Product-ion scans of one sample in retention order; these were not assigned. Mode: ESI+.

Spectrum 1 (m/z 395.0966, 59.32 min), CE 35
126.9161;8
146.9458;100
148.0365;36
164.9312;3
213.1114;4
231.0186;19
232.1078;21
253.2938;3
273.1559;3
274.1644;5
291.1199;5
292.1478;6
377.2488;26
378.1658;13

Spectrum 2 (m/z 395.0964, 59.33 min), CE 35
119.0102;4
126.9956;6
146.9388;100
165.0170;5
213.0479;5
231.1556;30
255.0979;3
273.0478;6
291.2206;6
376.4512;3
377.2418;13

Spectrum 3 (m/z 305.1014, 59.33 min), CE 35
203.0158;100

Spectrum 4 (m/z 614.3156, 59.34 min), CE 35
396.2751;11
431.2050;14
448.3605;38
449.2385;23
450.0063;67
460.2812;15
477.3673;17
490.4428;12
569.4698;90
570.4563;29
578.5381;12
595.3322;100
596.3466;63
597.4974;11

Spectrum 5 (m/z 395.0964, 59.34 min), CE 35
119.0613;4
126.8957;7
146.9580;100
147.9885;35
164.9719;3
213.1073;6
231.0176;22
232.0751;16
256.0459;3
273.1789;5
291.1210;5
292.1546;5
377.1966;23
378.1683;16

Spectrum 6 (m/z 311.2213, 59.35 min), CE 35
213.1702;4
215.1147;3
235.2119;4
237.1247;3
251.1931;3
253.3055;3
257.2183;3
267.2497;4
269.2027;3
275.1583;25
279.1645;7
283.1717;8
293.1945;100
301.7959;4

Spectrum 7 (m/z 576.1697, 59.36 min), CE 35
255.1381;10
375.4102;8
394.4123;6
395.1075;76
444.1824;6
451.8809;7
455.9628;6
531.2740;10
540.6000;6
541.3741;7
557.3605;35
558.4702;100
559.2894;8
567.3980;19

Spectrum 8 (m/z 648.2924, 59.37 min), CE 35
263.1943;4
317.0156;9
373.2435;5
388.2015;4
444.1898;8
501.2501;11
519.2889;100
524.4001;3
573.3450;30
603.4260;4
615.2368;22
616.1918;4
629.3199;11
630.4127;18

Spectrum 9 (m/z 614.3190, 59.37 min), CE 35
305.2706;15
405.1973;19
448.5021;80
449.4363;45
450.2061;42
506.7669;22
568.6033;31
569.4725;100
570.4685;39
577.9493;17
595.3878;89
596.2468;93
600.3450;25
604.8323;27

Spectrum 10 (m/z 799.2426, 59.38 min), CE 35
271.2276;7
301.0729;3
419.3569;3
483.3079;2
519.3235;5
633.0424;3
635.3205;2
636.3112;4
667.3185;8
755.5511;4
758.5848;3
766.5502;3
780.4348;9
781.3290;100

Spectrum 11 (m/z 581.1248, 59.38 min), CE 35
187.0291;9
253.0753;12
373.2070;37
391.1667;14
417.1513;64
435.2394;10
475.3597;4
493.4235;6
495.2921;13
519.3072;5
521.7205;4
537.2767;100
562.2856;6
563.5511;13

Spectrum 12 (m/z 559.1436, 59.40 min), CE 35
219.2763;16
367.3376;28
368.1929;19
377.3743;19
437.3018;17
514.4890;27
515.3939;38
516.6039;14
524.6359;23
525.4295;14
536.9479;16
541.3638;100
542.3696;65
546.3819;21

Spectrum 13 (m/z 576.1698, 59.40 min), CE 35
328.3175;6
333.2381;7
394.3621;14
395.1135;100
450.8133;7
524.2100;7
530.5162;7
531.4093;14
533.5985;6
540.3974;7
541.2825;6
557.3558;21
558.4521;55
566.6359;15

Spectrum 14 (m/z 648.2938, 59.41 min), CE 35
263.1105;4
301.1719;2
317.1905;4
373.1075;9
388.2448;3
399.2348;2
444.0340;5
501.3334;11
519.3560;100
548.3721;3
573.4088;25
615.3773;8
629.4692;6
630.4009;12

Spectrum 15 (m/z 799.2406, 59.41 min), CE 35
271.0105;6
291.1523;2
301.2509;5
363.0049;3
419.2042;9
543.3998;2
649.4138;4
667.3463;3
712.9836;3
718.0724;4
725.7044;2
754.4116;3
755.4025;6
781.2291;100

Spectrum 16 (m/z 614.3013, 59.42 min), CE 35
241.1708;9
299.1543;12
344.2489;9
441.3861;8
448.2953;28
449.5334;29
450.2135;28
467.1264;8
569.5618;56
570.3885;12
577.3952;12
585.4359;11
595.5973;100
596.4346;79

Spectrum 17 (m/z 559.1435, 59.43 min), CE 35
311.3171;29
469.4667;14
478.6942;28
496.4556;19
500.4677;13
513.4848;30
516.1702;21
517.1939;22
524.3832;15
531.4842;27
532.3273;19
541.2001;60
542.2839;100
551.0901;43

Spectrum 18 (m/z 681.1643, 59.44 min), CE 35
258.1691;3
286.0439;8
301.1039;100
463.2019;3
505.0303;4
531.2573;3
549.2419;49
595.1834;5
662.3905;3
663.1868;4

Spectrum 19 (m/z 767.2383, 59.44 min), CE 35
301.2592;25
302.2070;47
422.4160;15
518.8996;32
549.0384;14
550.5500;18
551.2931;14
633.2046;42
680.9675;16
693.7293;15
700.3301;39
707.6844;15
748.6204;52
749.4592;100

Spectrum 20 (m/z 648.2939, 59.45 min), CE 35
263.1926;3
275.1973;4
291.1815;3
317.2382;6
373.1981;7
444.0659;6
501.3406;9
502.3438;4
519.2871;100
520.2417;27
573.3686;21
574.4167;9
630.3265;12
631.2850;9

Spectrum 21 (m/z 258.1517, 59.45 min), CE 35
81.0555;15
95.0911;7
119.9063;14
121.9432;23
137.1185;100
153.0624;2
154.1331;5
169.1750;10
212.1746;4
216.0175;3
239.3009;3
241.1210;21

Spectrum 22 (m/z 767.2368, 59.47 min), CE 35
301.1768;100
302.1420;38
369.2884;28
423.3199;43
574.8933;29
603.1425;28
632.3624;58
633.5295;33
681.3757;31
723.6095;37
730.3417;33
731.3141;32
748.6806;88
749.3828;99

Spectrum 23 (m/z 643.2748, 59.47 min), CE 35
478.4023;4
490.2820;2
520.3199;3
522.3089;100
611.2233;6
625.2946;5

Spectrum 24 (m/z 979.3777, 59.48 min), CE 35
271.0985;8
301.1058;3
433.2142;6
501.1483;3
519.1580;100
520.2824;3
731.3040;11
773.5954;3
807.3944;3
816.7731;3
889.1398;4
935.2839;5
960.6641;8
961.4421;7

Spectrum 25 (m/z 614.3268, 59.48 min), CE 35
346.0002;20
370.9147;12
431.7101;12
449.1006;23
450.0012;22
460.4841;13
480.6706;12
527.5269;9
568.3765;10
569.4935;38
570.3181;11
595.4943;78
596.3802;100
605.9634;9

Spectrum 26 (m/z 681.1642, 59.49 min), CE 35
258.0962;2
286.2045;7
301.1115;100
343.3709;2
433.1994;4
463.2043;5
505.2012;3
549.2552;49
595.2780;7
637.2482;3
662.3250;5
663.2938;3

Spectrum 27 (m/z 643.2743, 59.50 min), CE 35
478.4249;3
520.3198;3
522.2783;100
611.3181;5
625.3964;3

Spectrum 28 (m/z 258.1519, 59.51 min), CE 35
81.0311;15
95.0055;9
119.8835;17
122.0207;28
137.1211;100
153.1812;2
154.1860;5
169.0760;11
212.1403;4
239.2254;2
240.3003;11
241.0901;22

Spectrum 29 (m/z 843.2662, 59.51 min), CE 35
271.1537;19
272.9012;19
519.2047;20
563.7455;22
667.3499;23
678.7187;24
713.5106;48
725.3943;22
796.5019;23
800.1575;22
807.6173;25
809.4859;20
824.8761;73
825.6074;100

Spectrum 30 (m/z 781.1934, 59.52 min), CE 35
271.1108;100
349.2595;4
433.1006;4
515.2325;6
519.1923;92
533.3261;16
649.0810;3
737.3437;7
762.1855;4
763.3254;12

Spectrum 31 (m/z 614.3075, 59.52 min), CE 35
304.3399;15
347.3038;18
349.1287;15
401.1614;19
431.2119;14
449.4374;50
450.3040;23
460.3911;21
532.5983;14
554.2155;14
569.4109;62
582.9849;16
595.4922;100
596.4346;67

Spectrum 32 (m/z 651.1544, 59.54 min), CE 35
271.0782;100
433.2073;5
475.2588;3
519.1679;56
565.1925;5

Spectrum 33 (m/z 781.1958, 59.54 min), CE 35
271.0679;100
313.1307;5
367.1873;2
446.1099;3
515.1671;5
519.1452;75
533.1176;10
639.0664;2
717.9426;2
737.2816;4
762.4285;3
763.2459;7

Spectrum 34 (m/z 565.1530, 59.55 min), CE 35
271.1743;100
403.2598;4
433.2003;48
546.3888;3
547.3686;5

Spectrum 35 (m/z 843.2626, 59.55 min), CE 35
271.1969;66
433.2222;41
519.1271;54
520.3165;48
629.4700;56
631.5217;45
667.4323;56
677.0616;40
680.3638;40
707.0978;47
708.3227;51
807.4573;41
810.5021;74
824.5313;100

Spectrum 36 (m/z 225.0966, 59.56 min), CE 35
155.0238;4
162.8911;9
165.0424;5
169.0620;6
179.0512;7
181.1001;4
183.0111;17
183.9738;24
188.9798;14
197.1519;7
206.9761;100
209.0768;12
210.0305;4
211.1238;4

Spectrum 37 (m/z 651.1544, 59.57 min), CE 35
271.0840;100
433.2021;4
475.1481;4
519.1588;61
565.1467;6

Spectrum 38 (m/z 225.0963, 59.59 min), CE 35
105.0177;3
147.0280;4
163.1494;6
164.8519;6
169.0421;4
179.1247;6
182.9632;14
183.9238;22
189.0094;18
195.1093;4
197.1214;10
204.2083;4
206.9660;100
209.1127;13

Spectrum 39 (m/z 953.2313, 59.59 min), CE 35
271.2414;18
272.1293;33
433.2674;20
520.2635;22
633.5235;16
634.2355;15
759.8350;14
778.0444;19
795.0158;28
796.2402;100
808.5126;16
818.3351;17
934.6526;27
935.3261;28

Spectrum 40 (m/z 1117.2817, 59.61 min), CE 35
633.7974;51
663.3736;40
683.1709;59
697.2247;46
755.6267;44
772.3885;69
780.1107;52
936.2344;63
954.5902;54
969.4854;46
1028.1594;70
1059.0552;53
1080.6298;70
1098.8569;100

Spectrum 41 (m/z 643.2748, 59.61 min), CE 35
478.3115;5
520.3337;2
522.2603;100
523.4077;34
611.2197;4
625.3024;3

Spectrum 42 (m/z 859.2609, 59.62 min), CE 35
271.1909;72
313.2477;4
433.1271;4
519.1305;100
561.0976;4
593.2556;4
611.3071;9
682.4634;2
707.1513;3
772.3301;3
813.1609;2
829.7084;4
840.2697;11
841.0677;6

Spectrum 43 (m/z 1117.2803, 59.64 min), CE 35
538.3105;12
627.2755;11
629.4031;11
657.1176;15
814.2029;14
863.5763;25
911.5938;25
953.9786;22
955.2437;42
962.5779;100
978.8525;20
1058.2867;20
1080.5770;19
1098.4683;77

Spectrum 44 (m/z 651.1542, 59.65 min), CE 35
271.0785;100
272.1310;12
433.1431;4
475.1755;3
519.1456;61
520.1852;13
565.1154;5
633.3351;2

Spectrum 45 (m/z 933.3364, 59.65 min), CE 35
271.0603;29
313.1181;6
349.1233;5
397.2733;4
433.2336;9
519.1650;100
627.3177;6
667.3939;8
685.3787;11
709.4252;4
897.3895;4
910.5540;4
914.5405;9
915.5119;15

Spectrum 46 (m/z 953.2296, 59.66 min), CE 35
271.0921;21
272.2313;15
433.2013;26
434.0271;7
597.2148;6
616.3085;5
633.3420;6
634.1854;8
778.1754;7
790.6876;7
796.0360;100
904.5504;14
934.4626;11
935.4999;7

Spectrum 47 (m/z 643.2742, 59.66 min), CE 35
478.3550;6
479.4131;2
490.3446;3
520.2929;3
522.2762;100
523.3178;38
611.2790;4
612.4007;2
625.2971;3
626.3766;3

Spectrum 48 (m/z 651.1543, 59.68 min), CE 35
271.0731;100
272.0727;14
403.2585;2
433.1030;5
475.1295;2
519.1255;61
520.1473;14
565.0488;7

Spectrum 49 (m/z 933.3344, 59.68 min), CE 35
271.1624;23
349.1637;4
379.1301;4
433.0893;8
519.1955;100
601.9767;4
609.5730;4
631.4174;3
667.5110;16
685.2770;20
751.5331;3
806.1150;3
914.6948;6
915.5966;14

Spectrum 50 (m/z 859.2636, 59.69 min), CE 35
271.0754;67
276.2268;3
313.2406;5
433.1598;6
501.3874;3
519.2492;100
611.4600;5
727.3227;3
815.2670;2
841.1972;4

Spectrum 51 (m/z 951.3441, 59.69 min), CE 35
271.0403;29
433.2093;40
520.3466;9
579.2834;13
633.2195;58
642.2437;16
759.3668;11
777.3660;10
789.3570;10
795.2772;100
818.0222;10
913.6324;17
932.5441;23
933.2707;9

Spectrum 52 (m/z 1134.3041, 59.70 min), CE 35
615.3635;49
633.1505;56
702.1194;34
770.3049;34
839.5121;54
908.2734;31
923.9169;100
935.0708;45
966.8428;34
968.7642;32
989.7253;33
1046.4443;29
1115.9313;86
1118.6694;36

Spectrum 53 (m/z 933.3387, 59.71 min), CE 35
271.1885;26
272.0625;3
349.0831;4
379.0367;3
415.2072;2
433.2197;8
519.1880;100
520.2918;16
649.4218;3
667.3652;6
685.3400;14
686.3002;8
915.3884;7
916.1727;5

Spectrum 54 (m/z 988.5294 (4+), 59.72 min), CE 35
859.6251;14
904.7400;38
905.4652;22
909.1833;25
944.4812;24
1067.4950;100
1116.8904;44
1117.6809;16
1173.6750;22
1201.6014;22
1202.3901;48
1238.4414;18
1356.2947;19
1357.1559;18

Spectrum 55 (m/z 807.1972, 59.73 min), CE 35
271.1813;53
519.2594;48
565.1151;12
580.5699;17
587.8901;16
628.0825;17
659.8254;19
673.4791;100
752.4690;15
763.7276;17
774.0909;13
779.1232;25
788.2754;40
789.2200;75

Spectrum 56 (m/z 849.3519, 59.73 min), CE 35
271.0394;100
345.2970;4
377.3106;3
433.0979;50
519.1257;22
669.3126;7
685.2115;9
687.5265;14
792.2094;6
800.6954;4
803.7448;4
815.8757;4
830.4548;8
831.3546;12

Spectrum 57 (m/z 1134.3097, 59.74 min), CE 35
350.4137;24
530.6807;30
543.4471;39
795.7915;33
863.0941;27
869.4832;31
889.2556;41
971.2926;47
986.6837;29
1004.5737;54
1102.7023;100
1105.9016;29
1106.7079;26
1115.8479;49

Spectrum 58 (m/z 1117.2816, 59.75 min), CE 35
599.3239;49
600.2330;68
809.8280;47
864.7444;38
937.4714;53
972.7714;73
1009.1687;46
1014.8584;51
1017.2622;100
1032.2170;88
1070.7847;63
1071.4197;64
1081.3110;52
1100.1355;40

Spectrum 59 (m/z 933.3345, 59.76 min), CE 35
271.0631;30
325.0924;3
349.1674;4
361.3130;5
433.1243;6
519.2083;100
520.1876;19
561.1510;3
667.3745;4
685.3884;29
686.5281;9
709.2944;4
915.3098;8
916.4382;6

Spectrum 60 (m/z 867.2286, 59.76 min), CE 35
299.0361;22
313.1934;28
511.3255;22
568.5446;26
687.0007;37
690.2066;29
691.5713;27
704.9053;62
723.6736;29
752.3430;26
821.9354;32
823.1519;48
848.6323;100
849.5999;34

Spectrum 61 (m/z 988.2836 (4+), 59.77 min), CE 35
743.2180;21
859.3937;21
904.9121;44
905.8254;27
937.6891;19
943.3077;56
944.3281;52
969.9338;23
1067.3923;65
1116.8519;100
1173.5978;34
1201.6377;50
1202.2679;37
1356.5197;25

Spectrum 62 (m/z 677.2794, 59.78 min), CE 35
256.1507;8
271.1109;44
339.0610;4
554.0789;5
601.5318;10
605.4208;4
615.2442;14
627.4034;20
631.3603;6
633.3832;45
641.2503;10
645.3636;33
658.7280;34
659.4504;100

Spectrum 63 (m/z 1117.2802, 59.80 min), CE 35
585.5094;34
617.2368;50
618.2496;48
651.5690;61
921.3127;50
938.6501;25
954.4825;69
1010.6934;32
1051.7053;70
1071.5457;51
1073.6943;28
1074.3765;100
1076.5969;28
1099.6655;26

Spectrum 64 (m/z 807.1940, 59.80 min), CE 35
271.1034;100
372.3622;15
519.2387;94
521.2491;27
541.3868;20
634.2846;16
672.4699;23
673.4445;44
757.3696;48
763.0233;33
788.3834;39
789.2679;36
791.5617;25
797.8589;23

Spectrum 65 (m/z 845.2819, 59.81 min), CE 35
271.0498;96
433.1031;8
475.2648;8
488.5211;6
519.2215;100
521.1205;4
579.2977;4
597.4020;9
713.3078;4
741.0147;3
759.2771;4
793.4818;6
826.2026;9
827.3613;34

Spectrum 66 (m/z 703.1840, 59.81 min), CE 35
271.1796;30
380.9050;28
419.4832;45
436.1955;28
479.0989;31
491.1620;47
527.4166;51
620.6516;28
653.8867;35
658.2963;33
659.1461;47
671.4360;42
684.7822;100
685.5184;60

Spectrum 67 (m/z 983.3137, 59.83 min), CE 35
367.0696;3
403.3294;5
433.2885;6
475.4303;4
519.1146;100
735.3260;15
819.4595;5
866.2095;4
946.5043;4
947.5537;3
953.1750;3
961.9768;6
964.3401;9
965.5428;3

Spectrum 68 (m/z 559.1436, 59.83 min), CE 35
179.1276;15
331.1398;16
333.4008;12
371.0343;13
394.8315;16
411.2084;10
481.3160;10
513.3177;14
515.4557;26
522.3043;13
529.5040;16
532.0239;12
540.2476;47
541.2423;100

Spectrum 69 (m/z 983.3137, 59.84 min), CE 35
385.2852;5
433.1896;6
434.2570;4
475.0880;3
519.0825;100
520.2280;20
713.5336;4
735.1209;3
736.2836;4
940.1244;7
946.9048;3
954.2034;4
965.4897;14
966.1506;4

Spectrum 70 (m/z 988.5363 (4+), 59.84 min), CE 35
802.8970;15
859.6112;12
904.8744;61
908.9437;38
944.3920;19
1026.4954;12
1067.2832;100
1069.8527;17
1116.6660;28
1117.2947;35
1173.9799;14
1202.1167;72
1238.5420;29
1356.6198;67

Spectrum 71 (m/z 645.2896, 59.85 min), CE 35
448.2996;3
490.3836;4
492.2508;2
522.2297;11
523.3390;6
595.3585;4
601.3762;2
612.3436;3
613.3159;100
626.4821;2
627.2968;3

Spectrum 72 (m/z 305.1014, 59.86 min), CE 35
203.0156;100

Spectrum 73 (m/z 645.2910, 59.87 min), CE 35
448.2389;3
490.2822;4
522.2178;8
523.2995;2
595.2662;3
613.2568;100

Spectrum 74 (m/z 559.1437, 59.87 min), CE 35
311.0557;22
357.0703;24
395.1694;31
477.4995;25
496.2363;23
500.9014;24
505.4826;29
526.2943;34
527.3154;26
530.9683;27
540.3350;94
541.3512;100
549.6743;27
550.3919;23

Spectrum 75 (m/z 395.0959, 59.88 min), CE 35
118.9593;4
127.0884;3
146.9330;100
165.0602;5
231.1119;5
291.1932;14
335.2808;2
376.8009;12
377.4070;20

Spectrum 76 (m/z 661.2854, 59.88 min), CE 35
325.2347;7
357.0719;6
464.3720;8
496.2479;6
506.2181;6
508.2859;13
524.2896;3
538.3125;20
585.3336;7
611.2197;7
617.3177;4
629.1889;100
642.3091;5
643.3620;32

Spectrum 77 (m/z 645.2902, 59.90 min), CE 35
299.1606;2
490.2850;4
522.2493;8
523.3151;3
613.2996;100
614.3116;36

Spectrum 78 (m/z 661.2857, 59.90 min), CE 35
325.2095;8
357.1525;6
464.0620;5
496.1617;12
506.2394;4
508.2095;17
522.2781;3
526.1724;4
538.2540;22
585.5271;6
611.3984;14
617.3361;4
629.3472;100
643.4395;33

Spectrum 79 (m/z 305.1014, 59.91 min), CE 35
203.0421;100

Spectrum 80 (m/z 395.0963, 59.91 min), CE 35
118.9496;6
126.9840;3
146.9597;100
165.0000;5
231.1210;5
291.0468;14
376.6675;9
377.2806;22

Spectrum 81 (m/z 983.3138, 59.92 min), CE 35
313.1228;6
519.2272;100
520.0759;13
683.4689;5
735.3995;21
773.4955;5
819.6367;6
933.2418;5
939.3304;12
940.7030;6
945.7845;5
952.9526;9
965.3972;12
966.6362;7

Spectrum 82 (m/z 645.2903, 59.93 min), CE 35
448.2080;2
490.2360;4
522.2385;8
523.3006;3
595.4232;3
613.2858;100
614.3216;35

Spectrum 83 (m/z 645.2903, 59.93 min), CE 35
491.3107;3
523.2773;6
596.3403;2
614.2640;100
615.3256;22

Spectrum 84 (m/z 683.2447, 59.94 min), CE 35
651.3427;100

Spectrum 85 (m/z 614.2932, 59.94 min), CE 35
448.2308;100
449.2667;60
450.3337;22
460.2502;46
461.3514;22
476.2081;33
477.2318;67
478.1924;20
490.2642;37
491.2713;19
567.5083;9
569.5369;8
595.3358;60
596.3683;49

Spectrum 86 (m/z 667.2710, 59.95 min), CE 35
591.4194;2
635.3181;100

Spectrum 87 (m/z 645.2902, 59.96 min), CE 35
491.2798;4
522.1976;2
523.2319;6
596.2772;2
614.2717;100
615.3564;23

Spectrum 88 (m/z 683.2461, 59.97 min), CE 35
607.3250;2
651.3482;100

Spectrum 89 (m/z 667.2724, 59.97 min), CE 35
635.3526;100

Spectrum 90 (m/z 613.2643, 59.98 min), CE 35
311.2110;5
430.2973;7
448.2510;100
449.2735;35
450.3257;8
460.2838;57
476.2446;30
477.1550;46
478.3114;8
490.2843;34
567.2691;10
569.3573;6
585.3414;6
595.2809;82

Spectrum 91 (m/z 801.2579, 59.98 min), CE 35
259.1124;16
271.0936;48
301.1024;75
401.3888;13
403.2010;40
420.3472;29
421.3612;67
651.2149;25
669.2061;33
733.3936;15
739.7173;20
757.3782;15
782.5026;47
783.2513;100

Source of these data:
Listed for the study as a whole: Petroselinum crispum, blank sample
Instrument: LTQ-FT (Thermo Fisher Scientific)
Sample: cultivar: Paramount; treatment: cultivation shelf grown; organism: Petroselinum crispum; tissue: shoot
Project: LC-MS analysis of parsley
Accession: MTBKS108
